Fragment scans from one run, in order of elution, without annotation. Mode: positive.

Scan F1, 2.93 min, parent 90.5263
- over 50%: 56.9655
- 10 to 50%: 79.0184
- up to 10%: 70.0131

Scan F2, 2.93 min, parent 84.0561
- over 50%: 84.0561
- 10 to 50%: 56.0501
- up to 10%: 67.0548

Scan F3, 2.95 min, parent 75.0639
- over 50%: 56.9654 / 57.0454 / 57.0535 / 58.0294
- 10 to 50%: 57.0342 / 58.0374 / 75.0639
- up to 10%: 52.0162 / 53.2156 / 54.4672 / 55.6633 / 55.8375 / 56.0360 / 58.0533 / 59.8409 / 60.1153 / 60.5926 / 63.3527 / 69.8097

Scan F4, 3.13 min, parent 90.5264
- over 50%: 56.9655
- 10 to 50%: 79.0184
- up to 10%: 70.0131

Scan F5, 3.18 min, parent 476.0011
- over 50%: 56.9654 / 98.9757 / 202.0207 / 260.0259 / 278.0367
- 10 to 50%: 88.9373 / 97.9680 / 116.9861 / 185.9895 / 220.0313 / 234.0021 / 244.0313 / 252.0035 / 294.0136 / 396.0544
- up to 10%: 84.9603 / 102.9529 / 110.9756 / 115.9785 / 118.9478 / 134.9966 / 167.9791 / 174.0437 / 218.7615 / 233.9932 / 236.0264 / 276.0038 / 296.0473

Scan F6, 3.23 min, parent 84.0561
- over 50%: 84.0561
- 10 to 50%: 56.0501
- up to 10%: 67.0548

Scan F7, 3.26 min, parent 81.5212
- over 50%: 56.9654
- 10 to 50%: 79.0547

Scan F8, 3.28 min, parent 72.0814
- over 50%: 55.0549 / 72.0814
- 10 to 50%: 57.0580
- up to 10%: 53.0392 / 55.0184 / 56.0502

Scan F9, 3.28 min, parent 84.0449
- over 50%: 84.0449
- 10 to 50%: 56.0501

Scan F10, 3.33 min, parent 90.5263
- over 50%: 56.9654
- 10 to 50%: 79.0184
- up to 10%: 70.0132 / 72.9377

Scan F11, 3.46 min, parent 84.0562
- over 50%: 84.0561
- 10 to 50%: 56.0501

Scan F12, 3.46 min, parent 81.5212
- over 50%: 56.9654
- 10 to 50%: 79.0547
- up to 10%: 52.8973 / 62.9721

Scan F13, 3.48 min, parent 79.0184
- over 50%: 56.9654
- 10 to 50%: 58.5053 / 67.5105
- up to 10%: 61.0113 / 63.9984 / 79.0217

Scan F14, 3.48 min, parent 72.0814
- over 50%: 55.0549 / 72.0814
- 10 to 50%: 57.0580
- up to 10%: 53.0393 / 55.0185 / 56.0502

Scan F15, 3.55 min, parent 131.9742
- over 50%: 61.0113 / 99.0036 / 122.0194
- 10 to 50%: 60.9871 / 68.0501 / 78.9976 / 97.0079
- up to 10%: 56.9655 / 65.0063 / 71.9909 / 72.9377 / 78.0344 / 80.9933 / 84.0813 / 86.0605 / 90.9037 / 90.9482 / 104.0091

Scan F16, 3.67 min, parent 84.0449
- over 50%: 84.0449
- 10 to 50%: 56.0501
- up to 10%: 67.0548

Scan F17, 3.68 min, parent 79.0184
- over 50%: 56.9655
- 10 to 50%: 58.5052 / 67.5105 / 79.0218
- up to 10%: 61.0113 / 63.9984 / 70.0131 / 79.0183

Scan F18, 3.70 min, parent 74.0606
- over 50%: 74.0606
- 10 to 50%: 56.0501 / 57.0341
- up to 10%: 54.0300 / 57.0705 / 58.0658 / 59.0736 / 63.0884 / 67.0005 / 69.0111

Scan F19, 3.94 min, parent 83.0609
- over 50%: 83.0609
- 10 to 50%: 55.0549
- up to 10%: 56.0501 / 75.9459

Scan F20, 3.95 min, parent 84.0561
- over 50%: 84.0561
- 10 to 50%: 56.0501
- up to 10%: 67.0549

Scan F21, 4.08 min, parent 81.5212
- over 50%: 56.9654
- 10 to 50%: 79.0548
- up to 10%: 60.9803 / 60.9992 / 62.9778 / 71.8997

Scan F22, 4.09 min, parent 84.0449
- over 50%: 84.0449
- 10 to 50%: 56.0501
- up to 10%: 67.0548

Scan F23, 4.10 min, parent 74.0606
- over 50%: 74.0606
- 10 to 50%: 56.0501 / 57.0341
- up to 10%: 57.0705 / 58.0658 / 59.0736 / 65.0266 / 66.9911

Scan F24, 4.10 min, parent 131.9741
- over 50%: 61.0113 / 99.0037 / 122.0194
- 10 to 50%: 60.9871 / 68.0501 / 78.9976 / 97.0080
- up to 10%: 56.9655 / 71.9908 / 72.9377 / 80.9931 / 90.9037 / 104.0089 / 105.0450

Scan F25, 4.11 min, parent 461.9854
- over 50%: 56.9654 / 98.9757 / 188.0051 / 264.0209
- 10 to 50%: 116.9860 / 128.9860 / 134.9787 / 134.9964 / 152.9893 / 155.9790 / 206.0157 / 219.9771 / 219.9861 / 230.0155 / 237.9875 / 246.0104 / 261.9873 / 279.9979 / 382.0386
- up to 10%: 83.9762 / 88.9373 / 97.9679 / 102.9528 / 110.9756 / 120.9630 / 180.0001 / 186.9974 / 222.0770

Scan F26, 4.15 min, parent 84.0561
- over 50%: 84.0561
- 10 to 50%: 56.0501
- up to 10%: 67.0548

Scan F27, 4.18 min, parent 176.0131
- over 50%: 97.0080 / 125.0026
- 10 to 50%: 78.9975 / 106.9922 / 158.0027 / 176.0131
- up to 10%: 55.0549 / 56.9655 / 60.9871 / 62.9905 / 63.0028 / 70.9424 / 72.9377 / 79.0548 / 81.0010 / 84.9601 / 88.9529 / 88.9907 / 96.0811 / 102.0222 / 111.9686 / 120.0236 / 122.0192 / 130.0169 / 136.0560

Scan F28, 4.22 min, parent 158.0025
- over 50%: 97.0080 / 111.9686 / 125.0026
- 10 to 50%: 54.9475 / 70.9424 / 78.9976 / 88.9528 / 106.9922 / 129.9789
- up to 10%: 53.9398 / 55.0185 / 56.9655 / 57.0705 / 60.9871 / 63.0028 / 67.0549 / 70.0657 / 72.9580 / 74.0242 / 84.0813 / 84.9601 / 98.9757 / 102.0917 / 112.0760 / 113.0598 / 116.9475 / 139.9633 / 158.0026

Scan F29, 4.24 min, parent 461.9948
- over 50%: 56.9655 / 98.9757 / 188.0051 / 264.0210
- 10 to 50%: 102.9529 / 116.9861 / 134.9787 / 152.9893 / 155.9788 / 206.0155 / 219.9773 / 230.0157 / 237.9874 / 246.0104 / 261.9874 / 279.9985 / 282.0318 / 382.0379
- up to 10%: 83.9762 / 88.9373 / 97.9678 / 110.9756 / 118.9475 / 128.9861 / 134.9964 / 173.9895 / 186.9973 / 219.9863

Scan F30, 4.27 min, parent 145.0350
- over 50%: 122.0194
- 10 to 50%: 75.0267 / 78.9976 / 93.0371 / 97.0080 / 121.9663
- up to 10%: 53.0392 / 56.9655 / 60.9871 / 62.9297 / 83.0135 / 84.9602 / 85.0289 / 99.0036 / 99.0445 / 104.0090

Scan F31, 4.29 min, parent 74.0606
- over 50%: 74.0606
- 10 to 50%: 56.0501 / 57.0341
- up to 10%: 50.0475 / 52.9750 / 57.0705 / 58.0657 / 59.0736

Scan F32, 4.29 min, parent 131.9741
- over 50%: 61.0113 / 99.0036 / 122.0194
- 10 to 50%: 60.9871 / 68.0501 / 78.9976 / 97.0080
- up to 10%: 56.9654 / 71.9908 / 72.9377 / 80.9932 / 90.9037 / 104.0089

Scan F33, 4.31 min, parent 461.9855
- over 50%: 56.9654 / 98.9757 / 188.0052 / 264.0210
- 10 to 50%: 88.9373 / 116.9861 / 134.9787 / 142.0175 / 152.9895 / 155.9792 / 173.9896 / 206.0157 / 216.9169 / 219.9771 / 219.9865 / 230.0156 / 237.9876 / 246.0104 / 261.9874 / 279.9984
- up to 10%: 84.9603 / 97.9678 / 102.9529 / 110.9757 / 124.0072 / 146.9787 / 180.0004 / 237.0286

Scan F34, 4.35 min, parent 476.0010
- over 50%: 56.9654 / 98.9757 / 260.0262 / 278.0367
- 10 to 50%: 88.9373 / 97.9679 / 116.9861 / 134.9965 / 185.9895 / 202.0207 / 220.0315 / 234.0019 / 244.0312 / 252.0035 / 396.0539
- up to 10%: 84.9602 / 102.9528 / 110.9756 / 115.9784 / 118.9477 / 128.9862 / 167.9789 / 194.0158 / 204.0002 / 218.0730 / 218.0803 / 233.9927 / 276.0033

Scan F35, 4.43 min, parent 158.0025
- over 50%: 97.0080 / 111.9686 / 125.0026
- 10 to 50%: 54.9475 / 70.9424 / 78.9975 / 88.9528 / 106.9922 / 129.9789
- up to 10%: 53.9398 / 55.0185 / 56.9655 / 60.9871 / 63.0028 / 67.0549 / 70.0657 / 74.0242 / 84.0210 / 88.0762 / 95.0496 / 98.9757 / 112.0158 / 112.0760 / 113.0598 / 139.9632

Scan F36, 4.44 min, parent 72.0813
- over 50%: 72.0814
- 10 to 50%: 55.0549 / 57.0580
- up to 10%: 53.0393 / 55.0185

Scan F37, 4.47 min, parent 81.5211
- over 50%: 56.9654
- 10 to 50%: 58.5052 / 67.5105 / 79.0548
- up to 10%: 52.3447 / 77.5863

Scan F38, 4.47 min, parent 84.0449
- over 50%: 84.0449
- 10 to 50%: 56.0501
- up to 10%: 67.0549

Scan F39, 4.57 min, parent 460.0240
- over 50%: 204.0538 / 218.0279 / 262.0591
- 10 to 50%: 119.0191 / 131.0190 / 140.0555 / 158.0663 / 186.0432 / 217.0379 / 220.0486 / 236.0259 / 244.0486 / 364.0909 / 380.0811
- up to 10%: 101.0087 / 118.0113 / 142.0713 / 153.0270 / 160.0817 / 162.9910 / 168.0451 / 184.0404 / 228.0535 / 256.0485 / 278.0363 / 280.9996 / 346.0801 / 362.0568

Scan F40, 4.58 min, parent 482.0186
- over 50%: 142.9385 / 240.0101
- 10 to 50%: 55.0549 / 71.9909 / 104.9926 / 144.9908 / 181.0274 / 199.0377 / 216.7714 / 241.0115 / 337.9771 / 382.0561
- up to 10%: 60.9584 / 62.9824 / 78.9677 / 114.0375 / 119.0527 / 146.0634 / 159.0231 / 194.0227 / 200.0176 / 208.0380 / 238.0138 / 258.0206 / 282.9883 / 319.9659 / 350.0847 / 364.0459

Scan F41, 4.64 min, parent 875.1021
- over 50%: 132.0478 / 196.0459
- 10 to 50%: 61.0112 / 71.9908 / 87.0267 / 128.0529
- up to 10%: 70.0659 / 75.9857 / 78.9677 / 81.0340 / 82.0655 / 85.0111 / 85.0288 / 86.0063 / 88.0221 / 89.0424 / 98.0605 / 101.0423 / 102.0375 / 103.0580 / 114.0374 / 117.0371 / 129.0369 / 129.0608 / 130.0322

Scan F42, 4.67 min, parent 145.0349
- over 50%: 122.0194
- 10 to 50%: 75.0266 / 78.9976 / 93.0370 / 97.0080
- up to 10%: 60.9871 / 62.9296 / 85.0288 / 99.0036 / 104.0089 / 121.9662

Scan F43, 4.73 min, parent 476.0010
- over 50%: 56.9654 / 98.9757 / 202.0207 / 260.0259 / 278.0366
- 10 to 50%: 88.9373 / 97.9677 / 116.9861 / 118.9476 / 185.9894 / 202.0560 / 218.0692 / 220.0313 / 220.0667 / 234.0019 / 244.0311 / 276.0035 / 276.0750 / 278.0716 / 396.0531 / 396.0730
- up to 10%: 84.9602 / 115.9782 / 200.0588 / 203.9999 / 252.0032 / 252.0382 / 260.0609

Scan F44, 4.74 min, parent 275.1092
- over 50%: 56.9654 / 174.9913 / 193.0018 / 275.1096
- 10 to 50%: 110.9755 / 128.9859 / 146.9963 / 156.9807
- up to 10%: 211.0125

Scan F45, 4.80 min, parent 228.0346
- over 50%: 105.0035 / 187.0087 / 205.0191
- 10 to 50%: 68.9827 / 86.9932 / 97.0079 / 123.0140 / 131.0189 / 159.0137 / 176.9972 / 177.0242 / 223.0026
- up to 10%: 55.0185 / 55.9350 / 60.9870 / 72.9377 / 78.9975 / 90.9481 / 98.9930 / 117.0034 / 133.0076 / 149.0023 / 149.0293 / 163.9401 / 181.9507 / 195.0079 / 204.9921 / 210.0244

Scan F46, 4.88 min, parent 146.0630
- over 50%: 55.0549 / 61.0113 / 146.0601
- 10 to 50%: 65.0062 / 75.0268 / 82.0656 / 87.0268 / 91.0547 / 98.0603 / 101.0423 / 118.0652 / 129.0369 / 146.0635
- up to 10%: 53.0393 / 54.0345 / 56.0502 / 58.9957 / 67.0549 / 68.0288 / 70.0658 / 80.0499 / 81.0340 / 110.0079 / 117.0504 / 117.0575 / 122.0191

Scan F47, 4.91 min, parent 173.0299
- over 50%: 99.0036 / 122.0194 / 150.0141
- 10 to 50%: 90.9036 / 97.0080 / 132.0036
- up to 10%: 56.9654 / 60.9871 / 78.9975 / 80.9932 / 98.9758 / 104.0089 / 116.9860 / 131.9297 / 149.9403 / 158.9963 / 173.0302

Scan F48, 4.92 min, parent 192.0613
- over 50%: 128.0194
- 10 to 50%: 56.9654 / 68.9827 / 82.0143 / 86.9932 / 98.9757 / 100.0247 / 105.0035 / 116.9861 / 118.0350 / 119.0177 / 128.0231 / 146.0298 / 158.9963 / 169.0345 / 177.0069
- up to 10%: 89.0076 / 110.0089 / 110.0127 / 123.0138 / 123.9645 / 134.9965 / 139.0148 / 140.0415 / 149.0463 / 151.0348 / 165.9946 / 170.9965

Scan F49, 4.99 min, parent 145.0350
- over 50%: 122.0194
- 10 to 50%: 60.9871 / 78.9976 / 97.0080
- up to 10%: 62.9297 / 75.0266 / 80.9932 / 93.0371 / 99.0036 / 104.0090 / 121.9662

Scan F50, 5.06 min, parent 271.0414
- over 50%: 84.9603
- 10 to 50%: 102.9705 / 184.0282 / 230.0158
- up to 10%: 56.9655 / 67.0549 / 120.9810 / 166.0173 / 202.0385 / 248.0263

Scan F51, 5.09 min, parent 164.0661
- over 50%: 122.0194
- 10 to 50%: 97.0080 / 100.0247
- up to 10%: 60.9871 / 78.9976 / 82.0143 / 91.0547 / 99.0036 / 101.0088 / 104.0090 / 118.0351 / 118.0653 / 119.0191 / 143.0189 / 146.0600 / 155.0188 / 161.0295

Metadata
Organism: Arabidopsis thaliana
Instrument: Q Exactive
Run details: time: 6 h after wounding; treatment: wounding; method: C18 reverse phase, positive ESI, Q Exactive; genotype: sulfotransferase 2a mutant; extract: methanol-water (1:1); material: leaves; setting: far-red enriched light
Project: Athaliana WT mutant 0-6h positive mode
